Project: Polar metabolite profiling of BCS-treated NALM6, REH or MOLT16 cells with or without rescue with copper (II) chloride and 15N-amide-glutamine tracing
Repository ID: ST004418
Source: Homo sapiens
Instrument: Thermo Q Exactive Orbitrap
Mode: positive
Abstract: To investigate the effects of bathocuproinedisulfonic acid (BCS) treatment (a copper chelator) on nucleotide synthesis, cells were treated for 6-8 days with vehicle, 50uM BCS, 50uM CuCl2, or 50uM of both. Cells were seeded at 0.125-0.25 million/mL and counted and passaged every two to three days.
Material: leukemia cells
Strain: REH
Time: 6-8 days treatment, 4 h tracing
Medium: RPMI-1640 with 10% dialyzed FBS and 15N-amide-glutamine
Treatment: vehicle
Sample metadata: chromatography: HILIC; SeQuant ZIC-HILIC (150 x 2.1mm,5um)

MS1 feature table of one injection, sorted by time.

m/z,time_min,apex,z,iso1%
85.398,1.80,3.5e5,-,-
81.618,1.80,3.5e5,-,-
774.536,1.80,3.4e5,1,63
800.648,1.80,3.4e5,-,-
771.565,1.80,3.2e5,-,-
87.175,1.80,3.1e5,-,-
884.610,1.80,3.1e5,-,-
88.289,1.80,3.0e5,-,-
676.449,1.80,3.0e5,-,-
87.398,1.80,3.0e5,-,-
742.535,1.80,2.9e5,-,-
83.067,1.80,2.8e5,-,-
84.619,1.80,2.8e5,-,-
87.623,1.80,2.8e5,-,-
664.526,1.80,2.6e5,-,-
184.070,1.80,2.6e5,-,-
886.626,1.80,2.5e5,-,-
888.641,1.80,2.5e5,-,-
81.506,1.80,2.4e5,-,-
576.409,1.80,2.4e5,-,-
824.612,1.80,2.3e5,-,-
89.954,1.80,2.3e5,-,-
79.841,1.80,2.3e5,-,-
90.178,1.80,2.2e5,-,-
672.271,1.80,2.1e5,-,-
87.063,1.80,2.1e5,-,-
678.501,1.80,2.0e5,-,-
883.600,1.80,2.0e5,-,-
80.065,1.80,1.8e5,-,-
78.503,1.80,1.7e5,-,-
92.957,1.80,1.6e5,-,-
526.363,1.80,1.6e5,-,-
87.735,1.80,1.4e5,-,-
850.660,1.80,1.3e5,-,-
170.093,1.82,7.8e5,-,-
102.066,1.82,7.1e5,-,-
73.076,1.82,6.9e5,-,-
141.077,1.82,6.3e5,-,-
131.082,1.82,5.5e5,-,-
193.109,1.82,4.9e5,-,-
186.088,1.82,4.7e5,-,-
213.099,1.82,4.6e5,-,-
168.077,1.82,4.5e5,-,-
145.097,1.82,3.6e5,-,-
143.082,1.82,3.5e5,-,-
180.088,1.82,3.5e5,-,-
780.584,1.82,3.4e5,-,-
209.104,1.82,3.4e5,-,-
182.093,1.82,3.3e5,-,-
184.108,1.82,3.3e5,-,-
169.072,1.82,3.1e5,-,-
155.082,1.82,3.0e5,-,-
466.175,1.82,2.6e5,-,-
726.535,1.82,2.3e5,-,-
690.538,1.82,2.3e5,-,-
764.516,1.82,2.2e5,-,-
181.072,1.82,2.1e5,-,-
120.102,1.84,4.2e5,-,-
256.850,1.84,3.4e5,-,-
782.596,1.84,2.8e5,-,-
620.433,1.84,2.2e5,-,-
740.556,1.84,1.6e5,-,-
825.652,1.84,1.6e5,-,-
125.000,1.84,1.4e5,-,-
745.555,1.87,5.4e5,-,-
336.325,1.87,2.7e5,-,-
767.571,1.89,5.6e5,-,-
773.582,1.89,5.4e5,-,-
356.242,1.89,2.7e5,-,-
556.302,1.89,2.3e5,-,-
717.558,1.89,2.2e5,-,-
354.336,1.89,2.2e5,-,-
369.350,1.89,2.1e5,-,-
802.663,1.89,2.1e5,-,-
742.571,1.89,2.0e5,-,-
636.458,1.89,1.8e5,-,-
800.611,1.92,8.3e5,-,-
753.555,1.92,5.3e5,-,-
284.069,1.92,4.3e5,-,-
530.289,1.92,4.3e5,-,-
650.437,1.92,4.0e5,1,44
708.540,1.92,3.5e5,-,-
678.465,1.92,3.4e5,-,-
327.007,1.92,3.4e5,-,-
443.040,1.92,3.2e5,-,-
361.183,1.92,2.8e5,-,-
558.317,1.92,2.7e5,-,-
312.325,1.92,2.7e5,-,-
81.618,1.92,2.6e5,-,-
817.645,1.92,2.5e5,-,-
866.655,1.92,2.1e5,-,-
78.174,1.92,2.0e5,-,-
689.554,1.92,1.9e5,-,-
221.117,1.92,1.9e5,-,-
193.123,1.92,1.9e5,-,-
694.561,1.92,1.8e5,-,-
728.519,1.92,1.8e5,-,-
524.337,1.92,1.5e5,-,-
313.142,1.92,1.4e5,-,-
662.438,1.92,1.4e5,-,-
